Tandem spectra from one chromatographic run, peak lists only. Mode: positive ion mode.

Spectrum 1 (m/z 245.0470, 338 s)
70.063 6
80.943 6
90.055 11
132.073 6
134.015 100

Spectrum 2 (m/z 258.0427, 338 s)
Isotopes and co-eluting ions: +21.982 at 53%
62.979 3
65.008 3
81.033 3
86.989 13
128.006 3
134.018 100
142.997 3
143.002 6
158.032 13
176.040 43

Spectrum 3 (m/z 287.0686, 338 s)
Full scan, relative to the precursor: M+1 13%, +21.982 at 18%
62.977 3
86.989 11
134.018 100
136.049 10
137.049 7
138.053 4
143.009 3
154.060 3
156.060 3
158.027 12
176.038 76

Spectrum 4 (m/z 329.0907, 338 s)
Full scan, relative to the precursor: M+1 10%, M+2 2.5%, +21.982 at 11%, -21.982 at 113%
62.983 3
86.989 7
134.018 46
143.012 3
158.029 10
176.042 100

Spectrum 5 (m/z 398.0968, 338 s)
86.990 3
134.021 41
158.022 3
158.032 6
176.042 100
177.031 3
245.050 3
286.999 3
287.054 8

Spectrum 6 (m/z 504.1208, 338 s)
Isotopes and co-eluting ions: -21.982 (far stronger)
128.954 100
154.058 51
176.034 51
176.051 38
176.057 13
281.998 25
329.100 38
329.110 25
333.060 13
334.028 25
334.084 13
351.049 13
351.075 25
351.091 13
391.981 13
393.002 13
393.027 25
393.058 25
393.069 13
482.113 25
482.128 13

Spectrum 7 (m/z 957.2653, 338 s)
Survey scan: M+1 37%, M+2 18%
132.078 4
329.090 8
345.071 16
345.084 4
482.134 16
498.083 4
498.112 12
498.134 4
635.198 30
649.110 4
651.181 100
651.231 8
717.187 4
788.177 8
788.240 36
788.315 16
788.335 4
804.144 4
804.160 4
804.204 26
804.224 12
804.263 4
913.345 4
915.266 12

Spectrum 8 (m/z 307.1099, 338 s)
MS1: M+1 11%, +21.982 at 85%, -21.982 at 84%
62.983 4
86.993 9
134.018 92
136.048 9
143.009 6
158.029 17
176.040 100

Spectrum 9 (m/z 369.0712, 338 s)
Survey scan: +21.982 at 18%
70.060 3
86.990 8
132.010 8
134.018 46
136.044 3
155.998 3
158.014 3
158.027 10
158.037 3
176.040 100
194.008 3
198.019 38
286.999 5
287.059 3
333.178 3
334.036 5
334.048 3

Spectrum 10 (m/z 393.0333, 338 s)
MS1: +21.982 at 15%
128.952 100
134.013 12
154.055 6
176.036 18
176.051 12
238.014 6

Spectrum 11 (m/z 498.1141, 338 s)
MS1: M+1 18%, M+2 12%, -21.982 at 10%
134.015 7
144.926 3
149.988 7
149.999 3
176.003 3
176.038 60
192.017 100
287.061 3
307.110 3
311.073 3
327.036 3
329.085 46
345.061 66

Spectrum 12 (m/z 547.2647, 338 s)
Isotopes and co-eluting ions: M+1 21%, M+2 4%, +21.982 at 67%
128.947 6
132.074 3
136.043 8
154.055 100
285.124 37
307.113 6
351.072 3
373.051 3
393.033 3
416.180 3
436.025 3
436.040 3
438.185 3

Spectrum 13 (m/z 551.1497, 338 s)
136.043 20
154.060 40
176.038 40
287.073 60
328.058 20
329.054 20
329.077 100
330.092 20
398.100 40
440.102 40
469.031 20

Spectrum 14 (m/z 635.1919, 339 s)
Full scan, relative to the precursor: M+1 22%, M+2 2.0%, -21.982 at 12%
154.051 4
176.042 19
311.081 2
328.086 2
329.087 100
329.135 2
440.102 2
440.122 2
464.138 2
482.146 74

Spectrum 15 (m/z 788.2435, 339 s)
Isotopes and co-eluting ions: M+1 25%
176.038 4
329.079 15
482.140 100
635.166 9
635.194 9

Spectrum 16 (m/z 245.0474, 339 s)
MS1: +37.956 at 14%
132.066 8
134.016 100

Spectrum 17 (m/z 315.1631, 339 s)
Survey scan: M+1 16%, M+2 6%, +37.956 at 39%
86.987 5
120.004 10
125.020 100
134.016 20
145.007 5
158.029 15
158.039 10
162.017 15
176.038 25
184.091 44
233.096 5

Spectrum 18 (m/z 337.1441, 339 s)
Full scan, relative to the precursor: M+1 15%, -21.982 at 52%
86.993 15
125.019 100
134.019 15
146.995 4
158.023 7
166.983 7
176.040 73
184.091 90

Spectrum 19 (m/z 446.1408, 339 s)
125.020 22
128.950 11
134.010 4
136.044 4
162.021 14
176.042 33
184.093 100
315.071 11
329.089 14
343.978 4

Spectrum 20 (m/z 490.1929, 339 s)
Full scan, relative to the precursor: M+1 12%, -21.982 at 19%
125.022 64
128.947 25
134.016 13
176.034 51
184.089 100
234.919 13
274.916 13
285.133 25
300.054 25
303.969 13
303.976 25
329.089 64
337.155 25
472.103 13

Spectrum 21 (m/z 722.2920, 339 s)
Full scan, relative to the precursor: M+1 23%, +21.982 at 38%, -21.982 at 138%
134.016 33
329.069 33
329.089 100
329.105 33
440.110 33
460.129 33
460.174 67

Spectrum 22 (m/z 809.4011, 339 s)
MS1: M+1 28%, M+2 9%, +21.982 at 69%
285.112 14
285.138 14
416.186 100
416.214 28
678.312 28
700.352 14
727.133 14
763.379 14
809.412 28

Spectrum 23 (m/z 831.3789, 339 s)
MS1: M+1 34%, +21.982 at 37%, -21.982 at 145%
176.042 25
438.164 100
438.190 75
482.128 25
569.223 25
569.273 50
831.388 25

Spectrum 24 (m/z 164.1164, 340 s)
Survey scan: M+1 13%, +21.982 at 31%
43.016 33
57.034 33
60.077 67
62.980 100
86.031 33
102.084 33
103.032 33
104.091 33
105.042 67

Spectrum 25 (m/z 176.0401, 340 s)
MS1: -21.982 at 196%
62.986 67
70.057 33
86.991 100
134.011 33
134.023 67
143.005 67

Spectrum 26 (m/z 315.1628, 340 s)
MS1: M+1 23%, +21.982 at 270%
86.986 3
120.004 3
125.020 100
134.015 15
136.046 3
144.012 3
158.025 3
162.019 12
162.035 6
162.118 6
176.045 15
184.091 41
233.075 3

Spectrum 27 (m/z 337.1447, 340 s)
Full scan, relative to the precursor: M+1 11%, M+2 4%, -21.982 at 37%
86.989 4
125.019 100
134.018 29
134.034 4
158.025 9
158.036 4
162.025 4
176.042 91
184.005 4
184.097 69
234.063 4

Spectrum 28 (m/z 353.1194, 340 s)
125.022 75
128.944 25
128.960 25
140.994 50
149.980 25
162.007 25
176.034 25
176.053 50
184.091 50
192.001 25
200.059 100
200.069 75

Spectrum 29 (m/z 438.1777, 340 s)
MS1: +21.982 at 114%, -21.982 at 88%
134.016 8
154.056 4
176.040 100
245.043 4
309.044 4

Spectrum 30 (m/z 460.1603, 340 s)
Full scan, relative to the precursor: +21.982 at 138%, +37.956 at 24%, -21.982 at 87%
134.016 16
176.047 100
329.082 46
329.130 8

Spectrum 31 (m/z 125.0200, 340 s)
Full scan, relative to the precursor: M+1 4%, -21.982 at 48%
56.046 100

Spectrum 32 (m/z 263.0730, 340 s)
44.049 9
90.053 51
132.073 100

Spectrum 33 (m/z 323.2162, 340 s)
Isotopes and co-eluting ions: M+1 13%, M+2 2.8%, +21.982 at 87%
60.080 3
85.027 2
102.092 2
103.037 5
132.074 2
162.111 100

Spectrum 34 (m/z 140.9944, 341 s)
56.044 100

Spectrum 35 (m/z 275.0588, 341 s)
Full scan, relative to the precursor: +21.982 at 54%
62.979 27
120.005 68
128.954 27
134.021 41
164.029 100

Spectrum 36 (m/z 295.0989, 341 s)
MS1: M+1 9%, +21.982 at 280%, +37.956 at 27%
62.982 27
86.990 13
120.005 54
128.955 13
134.015 54
136.041 13
143.000 13
154.044 13
158.030 27
164.027 100
176.038 54

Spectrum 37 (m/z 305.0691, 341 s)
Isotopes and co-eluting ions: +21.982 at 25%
62.981 20
120.001 58
164.027 100

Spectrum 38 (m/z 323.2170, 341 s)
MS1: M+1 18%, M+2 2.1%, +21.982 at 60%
60.080 2
103.037 7
162.111 100

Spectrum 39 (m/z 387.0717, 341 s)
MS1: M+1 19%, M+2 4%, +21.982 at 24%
62.978 2
120.000 15
162.100 2
164.027 100
164.807 2
183.996 7
184.099 2
281.022 5
305.055 5

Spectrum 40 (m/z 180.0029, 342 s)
78.951 100

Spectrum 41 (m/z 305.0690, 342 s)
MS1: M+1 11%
62.979 9
120.003 54
164.029 100

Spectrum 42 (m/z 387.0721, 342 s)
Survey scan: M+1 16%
62.978 3
120.008 16
141.985 3
141.994 3
164.029 100
183.996 3
239.005 3
305.067 6

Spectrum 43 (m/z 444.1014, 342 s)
119.998 6
120.012 3
162.026 100
164.029 37
226.053 3
241.111 3
259.025 6
259.046 3
285.057 3
303.048 16
303.063 37
305.077 3
345.144 3
427.261 3
444.102 3

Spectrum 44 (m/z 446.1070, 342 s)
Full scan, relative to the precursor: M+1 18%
120.005 5
164.029 100
305.065 19

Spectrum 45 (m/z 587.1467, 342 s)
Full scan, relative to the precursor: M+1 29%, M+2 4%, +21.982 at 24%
164.027 27
305.065 29
402.105 3
446.115 100
468.094 3

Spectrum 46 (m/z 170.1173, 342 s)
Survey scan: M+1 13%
55.050 50
55.059 50
81.071 100
82.063 50
83.058 50
83.072 50
84.079 100
84.085 50
97.066 50
110.067 50
110.076 100
124.092 50
128.066 100

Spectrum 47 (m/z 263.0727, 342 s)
44.050 3
90.051 40
132.076 100

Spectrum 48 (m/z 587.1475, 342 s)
164.025 24
305.062 33
402.074 3
402.091 3
424.052 2
444.733 3
446.104 100

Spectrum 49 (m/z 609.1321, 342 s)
179.992 10
185.088 10
283.007 10
327.033 10
336.011 21
336.026 21
380.037 41
380.073 21
381.238 10
424.011 10
424.043 51
424.072 100
424.098 21
433.011 21
468.048 21
468.082 63
468.121 31
468.182 10
477.029 21
477.069 21
477.087 10
490.056 10
521.064 31
521.115 21
565.073 41
565.097 21
565.134 10
609.128 31

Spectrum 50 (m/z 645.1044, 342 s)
162.112 9
164.022 27
180.005 18
184.087 9
303.053 9
305.062 27
305.075 18
362.996 9
363.042 18
444.114 9
446.107 100
504.050 9
526.032 9
585.134 9
585.161 9
601.005 9
601.298 9

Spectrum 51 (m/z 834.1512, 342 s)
164.029 25
305.062 25
446.127 75
490.100 25
552.105 25
587.124 25
715.138 50
728.093 25
728.138 50
772.097 25
772.116 50
772.159 50
803.144 25
834.142 100

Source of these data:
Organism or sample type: Homo sapiens
Acquired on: ABI Sciex 6600 TripleTOF
Material: Cultured cells
Strain: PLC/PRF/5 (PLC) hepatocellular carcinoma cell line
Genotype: wild type
Run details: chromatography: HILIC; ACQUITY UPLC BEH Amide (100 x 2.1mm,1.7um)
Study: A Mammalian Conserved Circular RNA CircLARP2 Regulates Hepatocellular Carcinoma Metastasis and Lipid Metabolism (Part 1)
